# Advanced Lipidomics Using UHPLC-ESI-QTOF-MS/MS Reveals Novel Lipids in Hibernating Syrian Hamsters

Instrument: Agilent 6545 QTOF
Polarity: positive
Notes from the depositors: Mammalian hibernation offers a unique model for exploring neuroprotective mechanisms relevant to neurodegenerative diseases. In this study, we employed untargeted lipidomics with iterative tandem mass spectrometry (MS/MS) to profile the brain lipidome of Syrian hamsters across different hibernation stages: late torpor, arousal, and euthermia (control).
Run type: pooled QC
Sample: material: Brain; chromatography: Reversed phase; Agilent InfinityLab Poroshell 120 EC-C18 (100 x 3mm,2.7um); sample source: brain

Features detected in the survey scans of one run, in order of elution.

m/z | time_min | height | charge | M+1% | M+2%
846.688 | 12.64 | 1.2e3 | - | - | -
752.722 | 12.64 | 1.0e3 | - | - | -
649.657 | 12.64 | 8.7e2 | - | - | -
754.739 | 12.66 | 3.1e3 | 1 | 41 | -
723.640 | 12.66 | 2.2e3 | - | - | -
1184.393 | 12.66 | 2.0e3 | - | - | -
1186.394 | 12.66 | 1.5e3 | 1 | 56 | -
839.742 | 12.66 | 1.1e3 | - | - | -
1143.367 | 12.66 | 1.1e3 | - | - | -
212.201 | 12.66 | 8.6e2 | - | - | -
868.775 | 12.66 | 8.5e2 | - | - | -
647.558 | 12.68 | 4.1e3 | 1 | 47 | -
642.603 | 12.68 | 4.1e3 | 1 | 42 | -
453.430 | 12.68 | 2.7e3 | 1 | 34 | -
722.713 | 12.68 | 1.7e3 | - | - | -
663.532 | 12.68 | 1.6e3 | 1 | 51 | -
131.162 | 12.68 | 1.5e3 | - | - | -
1526.004 | 12.68 | 1.2e3 | - | - | -
481.462 | 12.68 | 1.2e3 | - | - | -
1504.019 | 12.68 | 1.0e3 | - | - | -
1077.875 | 12.68 | 9.1e2 | - | - | -
119.089 | 12.68 | 8.2e2 | - | - | -
683.629 | 12.69 | 8.8e3 | 1 | 49 | 20
699.657 | 12.69 | 1.3e3 | - | - | -
814.672 | 12.69 | 1.0e3 | - | - | -
425.398 | 12.69 | 9.1e2 | - | - | -
653.634 | 12.69 | 7.8e2 | - | - | -
432.280 | 12.71 | 2.8e3 | - | - | -
1080.900 | 12.71 | 1.4e3 | - | - | -
924.014 | 12.71 | 1.1e3 | - | - | -
395.356 | 12.71 | 1.1e3 | - | - | -
739.657 | 12.71 | 1.0e3 | - | - | -
934.879 | 12.72 | 6.7e3 | 1 | 59 | 24
1277.353 | 12.72 | 3.5e3 | 1 | 98 | 71
1276.352 | 12.72 | 2.3e3 | - | - | -
673.551 | 12.72 | 1.6e3 | - | - | -
1026.857 | 12.72 | 9.5e2 | - | - | -
1052.872 | 12.74 | 1.6e3 | 1 | 75 | -
1078.886 | 12.74 | 1.4e3 | 1 | 63 | -
661.611 | 12.74 | 1.0e3 | - | - | -
879.776 | 12.76 | 4.1e3 | 1 | 67 | -
869.720 | 12.76 | 3.7e3 | 1 | 59 | 20
1480.018 | 12.76 | 1.6e3 | 1 | 81 | -
1503.009 | 12.76 | 1.5e3 | - | - | -
702.605 | 12.76 | 1.4e3 | - | - | -
717.580 | 12.76 | 1.3e3 | - | - | -
1523.984 | 12.76 | 9.5e2 | - | - | -
727.622 | 12.76 | 9.4e2 | - | - | -
158.154 | 12.76 | 7.8e2 | - | - | -
817.610 | 12.77 | 8.4e3 | 1 | 59 | 18
833.585 | 12.77 | 3.7e3 | - | - | -
1013.797 | 12.77 | 2.8e3 | 1 | 60 | 26
791.687 | 12.77 | 9.4e2 | - | - | -
190.126 | 12.77 | 9.3e2 | - | - | -
1430.009 | 12.79 | 2.8e3 | 1 | 90 | -
1451.990 | 12.79 | 2.7e3 | 1 | 88 | -
575.503 | 12.79 | 2.0e3 | - | - | -
1258.413 | 12.79 | 1.9e3 | 1 | 93 | 77
1473.973 | 12.79 | 1.6e3 | 1 | 98 | 48
1257.411 | 12.79 | 1.3e3 | - | - | -
882.775 | 12.79 | 8.4e2 | - | - | -
603.534 | 12.81 | 3.4e3 | 1 | 44 | -
721.622 | 12.81 | 2.0e3 | 1 | 50 | -
724.727 | 12.81 | 1.6e3 | - | - | -
768.754 | 12.81 | 1.5e3 | 1 | 52 | -
1495.956 | 12.81 | 1.1e3 | - | - | -
1002.788 | 12.81 | 8.8e2 | - | - | -
1028.805 | 12.81 | 8.6e2 | - | - | -
933.822 | 12.81 | 7.7e2 | - | - | -
950.770 | 12.82 | 7.4e3 | - | - | -
1478.007 | 12.82 | 2.7e3 | 1 | 73 | -
1456.024 | 12.82 | 2.7e3 | 1 | 74 | -
601.518 | 12.82 | 2.1e3 | - | - | -
892.719 | 12.82 | 1.7e3 | - | - | -
680.658 | 12.82 | 1.5e3 | - | - | -
685.614 | 12.82 | 1.5e3 | - | - | -
736.728 | 12.82 | 1.3e3 | - | - | -
1499.987 | 12.82 | 1.3e3 | 1 | 99 | -
607.603 | 12.82 | 9.9e2 | - | - | -
1521.969 | 12.82 | 9.7e2 | - | - | -
318.279 | 12.82 | 8.3e2 | - | - | -
753.671 | 12.84 | 3.7e3 | 1 | 59 | -
697.646 | 12.84 | 2.7e3 | 1 | 53 | -
893.792 | 12.84 | 2.2e3 | 1 | 57 | 54
610.611 | 12.84 | 2.1e3 | 1 | 39 | -
712.645 | 12.84 | 1.8e3 | 1 | 54 | -
1078.819 | 12.84 | 1.6e3 | 1 | 84 | -
659.594 | 12.84 | 1.5e3 | - | - | -
885.742 | 12.84 | 1.3e3 | - | - | -
934.830 | 12.84 | 1.3e3 | - | - | -
667.651 | 12.84 | 1.3e3 | - | - | -
661.575 | 12.84 | 1.2e3 | - | - | -
656.620 | 12.84 | 1.2e3 | - | - | -
1391.397 | 12.86 | 6.9e3 | - | - | -
1351.371 | 12.86 | 2.7e3 | 1 | 113 | 89
1350.370 | 12.86 | 1.9e3 | - | - | -
843.710 | 12.86 | 1.1e3 | 1 | 58 | -
847.663 | 12.86 | 9.3e2 | - | - | -
861.675 | 12.87 | 6.8e3 | 1 | 64 | 26
837.725 | 12.89 | 3.3e3 | - | - | -
